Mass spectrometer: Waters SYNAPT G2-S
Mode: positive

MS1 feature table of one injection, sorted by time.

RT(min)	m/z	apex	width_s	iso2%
15.37	911.250	6.6e2	3	-
15.38	258.276	4.6e2	4	-
15.39	400.145	5.3e2	8	-
15.39	59.061	5.0e2	7	-
15.40	349.330	4.8e2	15	-
15.40	170.976	6.0e2	2	-
15.40	277.117	4.8e2	2	-
15.41	763.216	7.3e2	9	-
15.41	837.225	7.1e2	12	-
15.41	324.145	7.1e2	11	-
15.41	415.036	5.8e2	5	-
15.41	422.471	4.8e2	6	-
15.43	352.212	5.6e2	6	-
15.45	240.232	7.4e2	29	-
15.45	258.279	6.4e2	9	-
15.45	338.162	5.6e2	6	-
15.46	364.141	5.8e2	19	-
15.47	131.930	5.9e2	16	-
15.48	1058.303	6.2e2	8	-
15.53	155.974	6.2e2	13	-
15.56	324.149	9.3e2	9	-
15.56	506.217	6.0e2	20	-
15.57	947.275	6.6e2	13	-
15.57	302.101	5.5e2	4	-
15.57	361.141	4.6e2	8	-
15.58	1131.302	5.6e2	11	-
15.59	479.215	8.2e2	24	-
15.59	542.565	5.7e2	19	-
15.59	912.244	5.7e2	21	-
15.61	949.286	5.7e2	11	-
15.61	1022.304	5.0e2	9	-
15.65	986.283	7.1e2	12	-
15.65	183.194	5.1e2	59	-
15.67	212.239	4.5e2	11	-
15.69	688.201	6.6e2	14	-
15.70	1060.281	6.2e2	12	-
15.70	430.089	5.0e2	13	-
15.79	1039.262	4.7e2	14	34
15.82	241.272	4.8e2	25	-
15.85	302.105	9.1e2	18	-
15.85	207.032	5.6e2	19	-
15.86	356.070	6.9e2	34	-
15.89	324.150	7.6e2	21	-
15.89	163.042	6.1e2	6	-
15.89	782.716	4.7e2	12	-
15.90	186.058	7.7e2	47	-
15.90	551.629	7.5e2	5	-
15.90	896.765	4.7e2	25	-
15.91	415.037	6.8e2	12	-
15.91	414.171	6.3e2	7	-
15.91	896.772	5.5e2	23	-
15.91	280.118	5.3e2	12	-
15.95	1171.338	8.6e2	8	-
15.95	687.191	7.3e2	7	-
15.95	1170.329	7.0e2	8	-
15.95	1169.337	5.8e2	11	-
15.95	1023.299	4.6e2	24	-
16.00	503.108	6.1e2	10	-
16.01	357.067	5.2e2	45	-
16.04	794.720	6.1e2	13	-
16.04	577.512	4.8e2	13	-
16.07	430.087	5.6e2	5	-
16.07	538.155	5.1e2	7	-
16.08	341.017	8.0e2	50	-
16.08	1134.294	7.6e2	6	-
16.08	537.168	7.2e2	4	-
16.08	282.051	6.1e2	35	-
16.08	899.783	4.7e2	12	-
16.09	900.790	5.7e2	10	-
16.11	688.195	6.9e2	32	-
16.11	549.487	5.6e2	22	-
16.11	522.596	7.5e2	12	-
16.11	820.736	7.0e2	21	-
16.11	808.736	6.6e2	13	-
16.11	782.722	6.3e2	21	-
16.11	872.774	5.9e2	7	-
16.11	874.772	5.3e2	9	-
16.11	876.801	4.9e2	3	-
16.11	395.193	4.6e2	10	-
16.11	542.566	4.5e2	13	-
16.12	351.155	5.0e2	13	-
16.12	825.768	5.0e2	9	-
16.17	823.754	4.6e2	41	-
16.22	516.543	5.1e2	16	-
16.22	834.751	5.0e2	19	-
16.22	794.725	4.9e2	13	-
16.22	877.794	4.8e2	11	-
16.25	356.066	6.1e2	3	-
16.25	836.765	5.4e2	10	-
16.25	302.102	5.0e2	10	-
16.25	280.116	5.0e2	13	-
16.26	822.751	7.8e2	31	-
16.26	523.471	7.7e2	32	-
16.26	874.784	6.7e2	25	-
16.26	357.071	4.8e2	8	-
16.28	552.506	5.7e2	11	-
16.28	797.743	4.9e2	11	-
16.31	900.796	7.9e2	15	-
16.31	351.157	6.6e2	3	-
16.31	836.770	6.1e2	15	-
16.31	710.202	4.9e2	8	-
16.31	985.262	4.8e2	7	-
16.33	848.765	7.4e2	19	-
16.33	898.784	6.5e2	31	-
16.33	850.779	7.9e2	11	-
16.33	208.096	7.0e2	26	-
16.33	537.485	6.2e2	23	-
16.33	415.035	6.1e2	20	-
16.33	902.814	4.9e2	23	-
16.34	875.788	4.7e2	5	-
16.36	522.598	4.7e2	6	-
16.38	810.751	8.6e2	27	-
16.38	1169.336	5.3e2	7	-
16.40	565.518	5.3e2	8	-
16.40	577.518	5.0e2	16	-
16.40	596.196	4.8e2	35	-
16.50	552.634	6.2e2	16	-
16.50	837.236	5.7e2	11	-
16.50	422.194	5.6e2	12	-
16.50	356.068	5.6e2	15	-
16.50	432.180	5.0e2	8	-
16.54	688.190	7.3e2	10	-
16.54	902.811	6.9e2	8	-
16.55	324.149	8.1e2	15	-
16.55	307.128	5.7e2	25	-
16.55	199.108	5.4e2	6	-
16.55	838.771	4.5e2	9	-
16.55	876.797	7.8e2	29	-
16.55	349.330	5.2e2	9	-
16.61	346.130	8.5e2	12	-
16.63	763.215	6.1e2	29	-
16.64	710.209	5.6e2	12	-
16.68	516.539	6.9e2	41	-
16.68	152.071	5.3e2	34	-
16.68	368.180	5.0e2	13	-
16.71	280.118	6.9e2	43	-
16.71	876.805	6.0e2	30	-
16.71	435.183	5.0e2	5	-
16.71	324.154	4.7e2	12	-
16.75	614.179	6.6e2	4	-
16.77	551.498	5.9e2	10	-
16.78	430.089	4.9e2	25	-
16.82	402.411	4.7e2	12	-
16.88	351.155	6.0e2	37	-
16.88	763.218	6.8e2	12	-
16.90	542.562	5.0e2	20	-
16.90	422.197	4.8e2	15	-
16.90	552.631	4.6e2	14	-
16.93	319.130	4.8e2	12	-
16.94	762.228	5.5e2	11	-
16.94	538.154	5.1e2	15	-
16.96	332.303	5.4e2	13	-
16.96	307.128	7.7e2	6	-
17.04	460.477	5.7e2	8	-
17.07	388.393	6.5e2	46	-
17.07	1133.297	5.4e2	9	-
17.10	721.506	4.7e2	20	-
17.11	542.565	4.9e2	13	-
17.13	911.262	4.6e2	17	-
17.15	333.043	4.9e2	11	-
17.15	596.198	4.8e2	19	-
17.15	199.109	4.6e2	8	-
17.24	836.226	8.0e2	11	-
17.24	763.211	5.1e2	12	-
17.32	422.192	5.8e2	44	-
17.33	1059.299	4.5e2	11	-
17.33	327.379	5.7e2	8	-
17.36	324.145	5.9e2	14	-
17.39	282.050	4.6e2	13	-
17.40	1132.299	9.5e2	8	-
17.41	202.180	6.7e2	72	-
17.41	349.328	5.7e2	7	-
17.46	614.180	5.4e2	12	-
17.52	324.152	9.1e2	10	-
17.52	710.203	7.5e2	22	-
17.52	332.301	5.6e2	5	-
17.52	689.206	5.0e2	7	-
17.52	332.305	4.6e2	19	-
17.62	346.345	4.6e2	5	-
17.62	551.501	4.5e2	13	-
17.63	351.154	6.3e2	38	-
17.68	152.071	4.7e2	8	-
17.73	836.248	6.9e2	6	-
17.79	430.087	5.2e2	32	-
17.79	439.218	5.2e2	15	-
17.79	357.068	4.8e2	11	-
17.81	163.042	7.7e2	21	-
17.81	837.235	6.7e2	36	-
17.81	763.219	6.4e2	30	-
17.81	327.383	4.5e2	27	-
17.83	395.193	7.0e2	13	-
17.83	324.153	6.5e2	11	-
17.83	376.357	5.5e2	8	-
17.84	504.108	4.7e2	13	-
17.89	985.272	6.9e2	28	-
17.89	337.142	4.9e2	16	-
17.91	408.179	5.5e2	18	-
17.91	268.263	5.2e2	41	-
18.00	1133.315	6.2e2	4	-
18.00	415.035	5.7e2	19	-
18.00	414.165	4.9e2	21	-
18.02	388.389	6.5e2	10	-
18.02	596.198	4.5e2	16	-
18.02	911.251	6.7e2	38	-
18.02	516.241	6.6e2	83	-
18.02	422.191	4.5e2	8	-
18.04	183.193	8.4e2	27	-
18.05	327.380	6.5e2	15	-
18.06	163.042	8.1e2	15	-
18.06	503.106	6.9e2	72	-
18.11	347.309	4.8e2	13	-
18.20	488.508	6.8e2	19	-
18.20	614.185	5.9e2	14	-
18.20	338.162	5.7e2	18	-
18.20	332.303	5.2e2	34	-
18.22	948.283	4.9e2	13	-
18.22	373.142	4.6e2	21	-
18.23	343.295	5.9e2	20	-
18.25	911.261	5.3e2	13	-
18.26	985.268	7.7e2	18	-
18.26	376.355	6.2e2	4	-
18.26	332.452	4.6e2	16	-
18.26	324.150	6.9e2	42	-
18.26	333.067	4.9e2	4	-
18.26	269.303	4.8e2	9	-
18.27	346.132	5.4e2	26	-
18.41	351.156	5.3e2	13	-
18.45	544.907	6.5e2	37	-
18.45	422.192	5.3e2	30	-
18.49	324.155	5.2e2	10	-
18.57	985.281	6.0e2	34	-
18.58	346.128	5.2e2	13	-
18.60	763.225	4.7e2	24	-
18.60	763.216	7.6e2	18	-
18.60	948.276	5.1e2	10	-
18.60	389.394	4.6e2	7	-
18.62	721.503	5.0e2	45	-
18.62	440.211	4.8e2	7	-
18.66	324.148	5.0e2	8	-
18.66	1133.323	4.5e2	17	-
18.67	253.118	7.8e2	70	-
18.70	124.087	5.2e2	21	-
18.70	429.085	8.4e2	15	-
18.70	519.135	5.9e2	12	-
18.70	332.297	5.1e2	14	-
18.73	949.283	8.1e2	11	-
18.73	948.283	7.3e2	12	-
18.73	947.282	6.8e2	32	-
18.73	874.263	6.3e2	5	-
18.73	503.102	5.8e2	17	-
18.73	1021.298	5.5e2	5	-
18.77	332.969	4.8e2	17	-
18.78	873.269	4.8e2	23	-
18.88	163.042	4.9e2	46	-
18.88	766.264	4.6e2	37	-
18.88	837.239	6.4e2	7	-
18.89	337.142	5.0e2	8	-
18.89	357.068	4.6e2	13	-
18.89	1059.299	5.5e2	20	-
18.89	519.139	5.4e2	23	-
18.89	539.166	4.7e2	3	-
18.90	460.477	8.9e2	13	-
18.90	710.203	7.4e2	13	-
18.90	347.310	5.8e2	6	-
18.90	836.221	5.3e2	19	-
18.91	614.179	7.9e2	38	-
18.91	332.304	4.6e2	9	-
19.02	324.154	4.7e2	20	-
19.06	911.252	5.7e2	16	-
19.06	614.188	4.6e2	11	-
19.08	873.263	5.7e2	19	-
19.09	346.347	6.0e2	4	-
19.09	943.312	4.5e2	11	-
19.12	307.128	5.7e2	20	-
19.13	376.355	5.0e2	17	-
19.17	542.565	5.0e2	16	-
19.25	395.192	5.1e2	9	-
19.25	689.199	5.0e2	15	-
19.25	333.017	4.8e2	5	-
19.27	949.290	5.3e2	14	-
19.30	539.161	6.4e2	37	-
19.32	1057.279	6.2e2	8	-
19.33	488.508	6.8e2	48	-
19.33	332.979	5.3e2	7	-
19.34	560.880	4.6e2	47	-
19.39	337.143	4.7e2	9	-
19.43	984.281	9.3e2	11	-
19.44	332.303	5.0e2	24	-
19.47	910.258	9.2e2	17	-
19.47	528.511	5.6e2	5	-
19.47	985.269	4.6e2	8	-
19.50	875.263	5.7e2	15	-
19.50	332.962	5.2e2	5	-
19.52	460.482	5.5e2	9	-
19.52	836.220	4.5e2	6	-
19.55	947.282	7.4e2	27	92
19.55	332.984	4.9e2	7	-
19.55	910.245	8.0e2	9	-
19.55	268.264	5.4e2	8	-
19.55	111.092	6.8e2	16	-
19.55	356.071	5.0e2	7	-
19.56	542.565	5.4e2	7	-
19.56	985.274	5.2e2	9	-
19.56	1129.324	9.3e2	6	-
19.62	226.107	6.9e2	9	-
19.62	343.294	5.7e2	6	-
19.62	332.933	4.6e2	10	-
19.66	366.409	5.4e2	21	-
19.66	530.527	4.8e2	14	-
19.68	835.223	5.2e2	3	-
19.68	327.381	4.9e2	32	-
19.68	343.298	4.6e2	7	-
19.70	984.287	5.9e2	8	-
19.73	1130.327	6.0e2	7	-
19.76	1132.318	4.6e2	10	-
19.77	516.241	8.6e2	13	-
19.77	522.597	5.0e2	9	-
19.78	333.042	4.7e2	14	-
19.78	332.976	6.7e2	5	-
19.78	753.238	5.7e2	17	-
19.78	874.264	5.1e2	17	-
19.79	551.631	8.3e2	64	-
19.85	873.258	6.9e2	2	-
19.85	332.960	4.7e2	8	-
19.85	333.035	4.7e2	5	-
19.85	332.993	4.7e2	9	-
19.85	332.939	4.6e2	8	-
19.90	332.983	5.1e2	8	-
19.93	332.298	5.3e2	7	-
19.93	949.276	5.0e2	11	-
19.93	440.212	4.5e2	42	-
19.94	910.251	5.4e2	8	-
19.94	948.289	5.1e2	8	-
19.95	140.002	5.6e2	3	-
19.95	571.599	4.7e2	12	-
19.98	947.288	4.7e2	16	-
19.98	983.284	7.7e2	11	-
19.98	721.504	4.7e2	14	-
19.98	270.315	4.7e2	11	-
19.99	836.232	6.4e2	3	-
19.99	873.259	6.3e2	3	-
19.99	873.268	6.0e2	15	-
19.99	876.266	4.6e2	13	-
20.00	516.245	8.8e2	4	-
20.00	948.280	6.9e2	11	-
20.00	539.162	6.1e2	7	-
20.00	332.304	6.1e2	7	-
20.00	835.221	4.8e2	7	-
20.04	415.035	5.0e2	20	-
20.07	149.028	5.6e2	7	-
20.10	352.215	5.1e2	5	-
20.10	1058.299	5.0e2	7	-
20.12	910.245	7.5e2	12	-
20.12	753.244	4.5e2	7	-
20.13	332.943	4.7e2	6	-
20.16	128.118	7.6e2	47	-
20.16	422.470	6.2e2	4	-
20.16	333.034	4.6e2	2	-
20.16	1059.294	4.6e2	16	-
20.17	333.045	4.7e2	13	-
20.19	947.278	6.7e2	9	-
20.19	332.916	4.8e2	9	-
20.21	1057.306	6.4e2	6	-
20.21	181.108	5.8e2	10	-
20.29	835.248	8.4e2	9	-
20.30	984.268	8.3e2	10	-
20.34	460.475	5.7e2	10	-
20.34	837.232	4.8e2	16	-
20.34	874.265	5.7e2	9	-
20.34	875.266	5.7e2	13	-
20.34	530.527	4.9e2	17	-
20.34	949.283	4.8e2	23	-
20.36	226.107	6.0e2	34	-
20.36	356.069	5.0e2	48	-
20.36	1132.295	5.0e2	13	-
20.38	149.026	9.2e2	43	-
20.38	124.087	5.1e2	17	-
20.42	131.930	6.4e2	12	-
20.42	333.033	5.2e2	9	-
20.42	346.131	5.1e2	37	-
20.42	1133.309	5.1e2	26	-
20.42	526.429	5.1e2	14	-
20.48	614.174	4.6e2	13	-
20.56	1132.321	6.1e2	5	-
20.59	1059.289	6.0e2	22	-
20.59	324.151	4.8e2	18	-
20.60	155.974	9.1e2	7	-
20.60	327.380	7.4e2	17	-
20.60	332.297	5.0e2	4	-
20.60	710.203	6.6e2	5	-
20.60	415.035	5.7e2	42	-
20.62	333.066	5.0e2	14	-
20.65	763.215	5.3e2	70	-
20.73	910.266	5.8e2	9	-
20.79	332.898	5.1e2	15	-
20.79	984.286	4.5e2	19	-
20.82	154.086	6.4e2	25	-
20.86	280.098	5.0e2	9	-
20.86	333.009	5.0e2	11	-
20.86	332.302	5.0e2	22	-
